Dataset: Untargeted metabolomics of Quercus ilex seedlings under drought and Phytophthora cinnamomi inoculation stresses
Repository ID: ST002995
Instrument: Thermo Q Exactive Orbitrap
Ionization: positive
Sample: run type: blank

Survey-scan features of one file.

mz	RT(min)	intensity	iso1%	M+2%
183.921	13.48	4.6e5	-	-
375.851	13.48	2.7e5	-	-
117.971	13.48	7.4e5	-	-
213.959	13.48	3.6e5	-	-
100.932	13.48	3.1e5	-	-
530.764	13.48	2.5e5	-	-
149.972	13.48	2.4e5	-	-
311.936	13.48	2.4e5	-	-
332.875	13.48	2.3e5	-	-
149.023	13.49	4.5e5	-	-
323.880	13.49	3.4e5	-	-
240.976	13.49	3.2e5	-	-
370.880	13.49	3.1e5	-	-
139.963	13.49	2.3e5	-	-
299.909	13.50	2.0e5	-	-
185.937	13.51	4.0e5	-	-
148.975	13.51	3.5e5	-	-
202.940	13.51	3.3e5	-	-
360.870	13.51	2.1e5	-	-
233.958	13.51	6.5e5	-	-
175.997	13.51	2.5e5	-	-
279.903	13.51	2.1e5	-	-
158.998	13.52	7.9e5	-	-
192.146	13.52	2.2e5	-	-
206.953	13.52	9.3e5	-	-
183.138	13.52	2.5e5	-	-
101.939	13.52	2.4e5	-	-
145.990	13.53	1.6e6	-	-
164.977	13.53	1.6e6	-	-
153.911	13.53	1.9e5	-	-
263.992	13.53	1.9e5	-	-
146.053	13.53	6.0e5	-	-
347.849	13.54	8.4e5	-	-
243.943	13.54	7.3e5	-	-
102.947	13.55	3.2e5	-	-
249.872	13.55	3.1e5	-	-
72.937	13.55	3.1e5	-	-
98.981	13.56	6.7e5	-	-
102.968	13.56	5.1e5	-	-
123.117	13.57	7.9e5	-	-
148.976	13.57	3.4e5	-	-
181.122	13.57	2.5e5	-	-
133.966	13.57	8.4e5	-	-
127.035	13.57	2.1e5	-	-
167.963	13.58	2.0e5	-	-
596.714	13.58	1.9e5	-	-
201.023	13.58	2.8e5	-	-
186.012	13.58	2.2e5	-	-
160.016	13.59	2.9e5	-	-
327.904	13.59	3.6e5	-	-
259.964	13.60	3.4e5	-	-
163.983	13.64	3.6e5	-	-
111.023	13.64	1.8e6	-	-
179.992	13.64	5.1e5	-	-
272.903	13.64	2.3e5	-	-
105.964	13.64	2.0e5	-	-
105.971	13.65	6.4e5	-	-
119.019	13.65	8.8e5	15	-
189.005	13.65	2.1e5	-	-
93.012	13.66	6.7e5	-	-
163.987	13.66	3.5e5	-	-
127.035	13.66	2.0e5	-	-
157.018	13.67	8.1e5	-	-
279.910	13.67	2.4e5	-	-
239.935	13.67	2.0e5	-	-
128.987	13.67	1.1e6	-	-
241.954	13.67	6.3e5	-	-
182.991	13.70	2.6e5	-	-
142.949	13.70	2.5e5	-	-
135.982	13.71	6.4e5	-	-
161.010	13.71	5.6e5	-	-
158.017	13.73	7.3e5	-	-
160.013	13.73	5.7e5	-	-
231.969	13.73	2.2e5	-	-
153.992	13.74	5.3e5	-	-
325.915	13.76	2.1e5	-	-
148.976	13.76	4.1e5	-	-
190.989	13.77	5.4e5	-	-
160.977	13.77	2.5e5	-	-
227.932	13.80	4.9e5	-	-
120.981	13.82	9.0e5	-	-
247.938	13.83	8.9e5	-	-
216.919	13.83	3.6e5	-	-
125.986	13.86	6.8e5	-	-
125.986	13.90	5.8e5	-	-
116.986	14.00	1.9e6	-	-
120.981	14.00	7.9e5	-	-
120.981	14.05	8.6e5	-	-
130.965	14.05	3.0e5	-	-
120.981	14.07	9.0e5	-	-
146.994	14.14	2.2e5	-	-
170.997	14.23	2.9e5	-	-
174.989	14.25	2.0e5	-	-
222.974	14.25	2.1e5	-	-
173.992	14.27	2.1e5	-	-
102.970	14.27	1.8e6	-	-
275.878	14.31	2.0e5	-	-
165.976	14.33	2.8e5	-	-
243.906	14.35	1.0e6	-	-
195.966	14.35	7.1e5	-	-
311.899	14.36	2.1e5	-	-
293.889	14.37	3.9e5	-	-
175.960	14.38	2.6e5	-	-
105.935	14.40	3.0e5	-	-
171.996	14.40	2.9e5	-	-
171.029	14.41	4.1e5	-	-
144.001	14.41	3.0e5	-	-
207.048	14.41	2.6e5	-	-
123.945	14.43	2.9e5	-	-
233.922	14.44	5.8e5	-	-
130.982	14.45	1.1e6	-	-
136.953	14.45	6.7e5	-	-
139.976	14.46	4.5e5	-	-
267.883	14.46	5.2e5	-	-
91.955	14.48	2.1e5	-	-
120.981	14.49	9.3e5	-	-
145.997	14.49	2.2e5	-	-
125.961	14.50	9.9e5	-	-
134.987	14.50	3.6e5	-	-
186.956	14.51	1.3e6	-	-
148.977	14.51	9.0e5	-	-
97.007	14.52	3.3e5	-	-
210.948	14.52	2.0e5	-	-
130.966	14.53	6.5e5	-	-
184.969	14.53	3.6e5	-	-
116.966	14.53	3.1e5	-	-
107.950	14.53	1.1e6	-	-
176.971	14.53	8.2e5	-	-
158.976	14.53	4.2e5	-	-
204.969	14.53	3.6e5	-	-
187.916	14.54	4.3e5	-	-
125.002	14.54	3.8e5	-	-
153.998	14.54	2.9e5	-	-
231.933	14.54	2.9e5	-	-
133.950	14.54	2.8e5	-	-
89.940	14.54	2.0e5	-	-
181.951	14.56	6.6e5	-	-
213.922	14.56	5.6e5	-	-
106.992	14.56	3.3e5	-	-
153.956	14.56	2.0e6	-	-
117.934	14.56	3.8e5	-	-
152.997	14.57	2.8e5	-	-
210.932	14.59	5.1e5	-	-
156.966	14.59	3.5e5	-	-
145.929	14.59	2.1e5	-	-
102.970	14.80	1.4e6	-	-
125.986	14.82	1.1e6	-	-
120.981	14.85	6.1e5	-	-
125.986	14.88	1.2e6	-	-
125.986	14.92	1.2e6	-	-
120.981	14.93	6.7e5	-	-
125.986	14.98	1.2e6	-	-
116.986	14.99	1.7e6	-	-
